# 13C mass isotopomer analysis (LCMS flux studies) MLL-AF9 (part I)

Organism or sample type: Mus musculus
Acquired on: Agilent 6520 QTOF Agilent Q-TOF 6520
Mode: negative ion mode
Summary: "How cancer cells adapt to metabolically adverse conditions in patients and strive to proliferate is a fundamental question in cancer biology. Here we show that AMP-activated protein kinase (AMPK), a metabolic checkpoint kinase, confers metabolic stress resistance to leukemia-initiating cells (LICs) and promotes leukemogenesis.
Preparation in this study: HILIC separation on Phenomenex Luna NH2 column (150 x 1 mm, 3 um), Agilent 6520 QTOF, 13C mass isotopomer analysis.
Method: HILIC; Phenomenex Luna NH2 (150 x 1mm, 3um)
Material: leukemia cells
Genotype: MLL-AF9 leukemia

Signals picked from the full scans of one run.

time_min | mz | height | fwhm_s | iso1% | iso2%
2.26 | 463.145 | 1.5e3 | 12 | - | -
2.26 | 339.325 | 1.5e3 | 4 | - | -
2.26 | 855.978 | 1.4e3 | 11 | - | -
2.26 | 247.049 | 1.4e3 | 8 | - | -
2.26 | 420.796 | 1.2e3 | 9 | - | -
2.28 | 452.163 | 3.7e3 | 8 | - | -
2.28 | 695.175 | 3.3e3 | 8 | 56 | 68
2.28 | 392.826 | 3.0e3 | 10 | - | -
2.28 | 455.333 | 2.8e3 | 11 | - | -
2.28 | 428.303 | 2.8e3 | 5 | - | -
2.28 | 129.091 | 2.7e3 | 29 | - | -
2.28 | 589.170 | 2.3e3 | 11 | 46 | -
2.28 | 575.118 | 2.2e3 | 7 | 42 | -
2.28 | 386.829 | 1.9e3 | 8 | - | -
2.30 | 659.199 | 5.5e3 | 6 | 60 | 32
2.30 | 211.078 | 5.2e3 | 7 | - | -
2.30 | 723.981 | 4.7e3 | 4 | - | -
2.30 | 539.141 | 4.1e3 | 5 | - | -
2.30 | 369.241 | 3.7e3 | 37 | - | -
2.30 | 713.187 | 3.6e3 | 6 | 57 | 74
2.30 | 419.082 | 3.3e3 | 4 | - | -
2.30 | 93.034 | 2.9e3 | 7 | - | -
2.30 | 593.133 | 2.9e3 | 5 | - | -
2.30 | 719.213 | 2.2e3 | 6 | - | -
2.30 | 249.160 | 2.2e3 | 7 | - | -
2.31 | 513.318 | 4.7e3 | 6 | - | -
2.31 | 372.163 | 3.4e3 | 5 | - | -
2.31 | 253.216 | 2.0e3 | 6 | - | -
2.31 | 597.363 | 1.7e3 | 5 | - | -
2.31 | 373.167 | 1.5e3 | 4 | - | -
2.33 | 608.391 | 6.0e3 | 6 | 38 | -
2.33 | 514.309 | 5.0e3 | 6 | 53 | -
2.33 | 606.374 | 4.7e3 | 4 | - | -
2.33 | 281.247 | 4.6e3 | 6 | - | -
2.33 | 224.067 | 4.4e3 | 7 | - | -
2.33 | 1079.692 | 3.5e3 | 5 | - | -
2.33 | 794.949 | 3.0e3 | 5 | - | -
2.33 | 1078.707 | 3.0e3 | 4 | - | -
2.33 | 844.946 | 2.9e3 | 5 | - | -
2.33 | 1075.687 | 2.9e3 | 4 | - | -
2.33 | 626.349 | 2.8e3 | 5 | - | -
2.33 | 694.956 | 2.8e3 | 5 | - | -
2.33 | 944.939 | 2.7e3 | 5 | - | -
2.33 | 744.953 | 2.6e3 | 5 | - | -
2.33 | 624.386 | 2.5e3 | 4 | - | -
2.33 | 614.286 | 2.4e3 | 4 | - | -
2.33 | 894.944 | 2.4e3 | 5 | - | -
2.33 | 537.360 | 2.3e3 | 5 | - | -
2.33 | 437.271 | 2.2e3 | 6 | - | -
2.33 | 994.939 | 2.2e3 | 4 | - | -
2.33 | 622.370 | 2.1e3 | 5 | - | -
2.33 | 628.367 | 2.1e3 | 6 | - | -
2.33 | 778.526 | 2.0e3 | 4 | - | -
2.33 | 1061.708 | 1.6e3 | 4 | - | -
2.33 | 752.510 | 1.3e3 | 7 | - | -
2.33 | 279.232 | 1.3e3 | 5 | - | -
2.33 | 135.047 | 1.2e3 | 10 | - | -
2.35 | 1037.673 | 5.2e3 | 6 | 59 | -
2.35 | 164.034 | 4.1e3 | 6 | - | -
2.35 | 409.237 | 4.0e3 | 4 | - | -
2.35 | 1036.697 | 2.4e3 | 4 | - | -
2.35 | 804.534 | 2.3e3 | 10 | 44 | -
2.35 | 1063.716 | 2.3e3 | 5 | - | -
2.35 | 360.310 | 2.2e3 | 10 | - | -
2.35 | 594.963 | 2.0e3 | 9 | - | -
2.35 | 544.965 | 2.0e3 | 11 | - | -
2.35 | 592.267 | 1.4e3 | 6 | - | -
2.36 | 588.261 | 6.4e3 | 7 | - | -
2.36 | 241.081 | 6.0e3 | 11 | - | -
2.36 | 356.103 | 3.7e3 | 7 | - | -
2.36 | 1081.693 | 3.3e3 | 6 | - | -
2.36 | 296.081 | 2.5e3 | 8 | - | -
2.36 | 125.034 | 2.4e3 | 13 | - | -
2.36 | 1065.705 | 2.0e3 | 4 | - | -
2.36 | 153.991 | 1.8e3 | 12 | - | -
2.36 | 430.971 | 1.6e3 | 12 | - | -
2.36 | 1111.627 | 1.3e3 | 4 | - | -
2.36 | 705.989 | 1.2e3 | 11 | - | -
2.38 | 590.258 | 4.5e3 | 7 | - | -
2.38 | 680.449 | 2.8e3 | 8 | - | -
2.38 | 153.992 | 1.8e3 | 8 | - | -
2.38 | 380.977 | 1.8e3 | 16 | - | -
2.38 | 444.972 | 1.4e3 | 20 | - | -
2.40 | 494.358 | 6.2e3 | 6 | 35 | -
2.40 | 134.046 | 6.2e3 | 9 | - | -
2.40 | 334.056 | 4.8e3 | 7 | - | -
2.40 | 832.558 | 4.3e3 | 20 | 55 | -
2.40 | 616.289 | 4.3e3 | 9 | - | -
2.40 | 586.364 | 3.7e3 | 12 | - | -
2.40 | 574.288 | 3.6e3 | 5 | - | -
2.40 | 576.287 | 2.5e3 | 5 | - | -
2.40 | 570.372 | 2.5e3 | 6 | - | -
2.40 | 374.140 | 2.3e3 | 7 | - | -
2.40 | 792.505 | 2.3e3 | 15 | - | -
2.40 | 230.985 | 2.2e3 | 21 | - | -
2.40 | 330.976 | 2.0e3 | 21 | - | -
2.40 | 706.469 | 1.9e3 | 6 | - | -
2.40 | 592.361 | 1.5e3 | 8 | - | -
2.40 | 575.300 | 1.4e3 | 5 | - | -
2.40 | 781.523 | 1.4e3 | 8 | - | -
2.40 | 480.967 | 1.2e3 | 7 | - | -
2.41 | 403.318 | 4.8e3 | 7 | - | -
2.41 | 756.496 | 4.7e3 | 23 | - | -
2.41 | 708.442 | 3.5e3 | 7 | 42 | -
2.41 | 780.529 | 3.5e3 | 27 | 47 | -
2.41 | 656.405 | 3.4e3 | 9 | - | -
2.41 | 732.496 | 2.8e3 | 10 | 51 | -
2.41 | 588.371 | 2.6e3 | 8 | - | -
2.41 | 614.396 | 2.4e3 | 7 | - | -
2.41 | 648.275 | 1.8e3 | 5 | - | -
2.41 | 405.306 | 1.8e3 | 8 | - | -
2.41 | 180.988 | 1.3e3 | 22 | - | -
2.41 | 830.548 | 1.3e3 | 11 | - | -
2.43 | 489.277 | 3.4e3 | 6 | - | -
2.43 | 433.140 | 2.5e3 | 6 | - | -
2.43 | 742.447 | 2.4e3 | 5 | - | -
2.43 | 768.485 | 1.6e3 | 9 | - | -
2.43 | 251.029 | 1.6e3 | 14 | - | -
2.43 | 197.806 | 1.3e3 | 38 | - | -
2.43 | 816.535 | 1.3e3 | 9 | - | -
2.45 | 473.280 | 5.8e3 | 6 | - | -
2.45 | 818.608 | 5.2e3 | 15 | 55 | -
2.45 | 734.456 | 4.6e3 | 9 | 44 | 48
2.45 | 758.499 | 4.1e3 | 13 | 42 | -
2.45 | 846.654 | 3.8e3 | 30 | - | -
2.45 | 590.359 | 3.3e3 | 8 | 42 | -
2.45 | 497.253 | 3.0e3 | 10 | 39 | 41
2.45 | 349.239 | 2.5e3 | 4 | - | -
2.45 | 280.982 | 1.9e3 | 9 | - | -
2.45 | 766.493 | 1.8e3 | 14 | - | -
2.45 | 849.658 | 1.7e3 | 26 | 57 | -
2.45 | 696.176 | 1.2e3 | 25 | - | -
2.46 | 669.278 | 5.1e3 | 9 | 37 | 26
2.46 | 728.556 | 4.5e3 | 23 | 45 | -
2.46 | 335.222 | 3.3e3 | 7 | - | -
2.46 | 372.158 | 2.6e3 | 8 | - | -
2.46 | 258.059 | 2.4e3 | 30 | - | -
2.46 | 670.418 | 1.6e3 | 11 | 44 | -
2.46 | 655.320 | 1.4e3 | 15 | - | -
2.46 | 856.548 | 1.4e3 | 17 | - | -
2.46 | 821.593 | 1.3e3 | 4 | - | -
2.48 | 372.302 | 2.7e3 | 14 | 39 | 46
2.48 | 439.271 | 2.4e3 | 7 | - | -
2.48 | 760.479 | 2.1e3 | 7 | - | -
2.48 | 696.435 | 1.5e3 | 9 | - | -
2.48 | 336.319 | 1.4e3 | 7 | - | -
2.50 | 469.282 | 1.9e3 | 4 | - | -
2.50 | 485.278 | 1.7e3 | 8 | 45 | -
2.50 | 483.295 | 1.7e3 | 6 | - | -
2.50 | 858.556 | 1.6e3 | 21 | - | -
2.50 | 699.488 | 1.6e3 | 12 | - | -
2.51 | 647.463 | 5.1e3 | 20 | 49 | -
2.51 | 673.478 | 4.0e3 | 21 | - | -
2.51 | 425.258 | 3.4e3 | 8 | - | -
2.51 | 368.977 | 2.3e3 | 4 | - | -
2.51 | 675.485 | 2.0e3 | 21 | - | -
2.51 | 848.655 | 1.9e3 | 29 | - | -
2.51 | 396.341 | 1.5e3 | 7 | - | -
2.53 | 775.456 | 6.2e3 | 7 | 44 | -
2.53 | 809.530 | 3.8e3 | 20 | - | -
2.53 | 258.920 | 3.6e3 | 17 | - | -
2.53 | 263.045 | 2.3e3 | 18 | - | -
2.53 | 722.453 | 2.1e3 | 15 | - | -
2.53 | 466.153 | 2.1e3 | 21 | - | -
2.53 | 572.382 | 1.6e3 | 8 | - | -
2.53 | 839.491 | 1.3e3 | 4 | - | -
2.53 | 859.548 | 1.2e3 | 16 | - | -
2.53 | 725.482 | 1.2e3 | 22 | - | -
2.55 | 353.202 | 5.7e3 | 5 | 21 | -
2.55 | 528.274 | 4.0e3 | 7 | 33 | -
2.55 | 772.491 | 3.8e3 | 17 | - | -
2.55 | 368.244 | 2.2e3 | 17 | - | -
2.55 | 797.508 | 2.0e3 | 21 | - | -
2.55 | 154.946 | 1.6e3 | 27 | - | -
2.55 | 261.056 | 1.5e3 | 31 | - | -
2.55 | 821.625 | 1.4e3 | 8 | - | -
2.55 | 751.468 | 1.3e3 | 10 | - | -
2.56 | 835.541 | 3.1e3 | 7 | - | -
2.56 | 748.469 | 3.0e3 | 15 | 46 | 51
2.56 | 250.143 | 2.8e3 | 5 | - | -
2.56 | 723.473 | 2.1e3 | 25 | - | -
2.56 | 674.482 | 1.8e3 | 21 | - | -
2.56 | 599.371 | 1.5e3 | 23 | - | -
2.58 | 837.539 | 2.2e3 | 13 | - | -
2.58 | 753.474 | 2.2e3 | 6 | 57 | -
2.58 | 720.479 | 1.2e3 | 25 | 70 | -
2.60 | 417.209 | 5.0e3 | 7 | - | -
2.60 | 404.150 | 3.6e3 | 11 | - | -
2.60 | 349.204 | 2.7e3 | 6 | - | -
2.60 | 420.091 | 2.6e3 | 4 | - | -
2.60 | 727.454 | 2.2e3 | 10 | - | -
2.60 | 773.495 | 2.0e3 | 10 | - | -
2.60 | 397.156 | 2.0e3 | 5 | - | -
2.60 | 383.206 | 1.9e3 | 5 | - | -
2.60 | 799.511 | 1.8e3 | 13 | 62 | -
2.60 | 816.502 | 1.7e3 | 6 | - | -
2.60 | 249.974 | 1.6e3 | 30 | - | -
2.61 | 812.536 | 4.7e3 | 18 | 52 | -
2.61 | 785.516 | 3.5e3 | 27 | - | -
2.61 | 709.374 | 2.5e3 | 7 | - | -
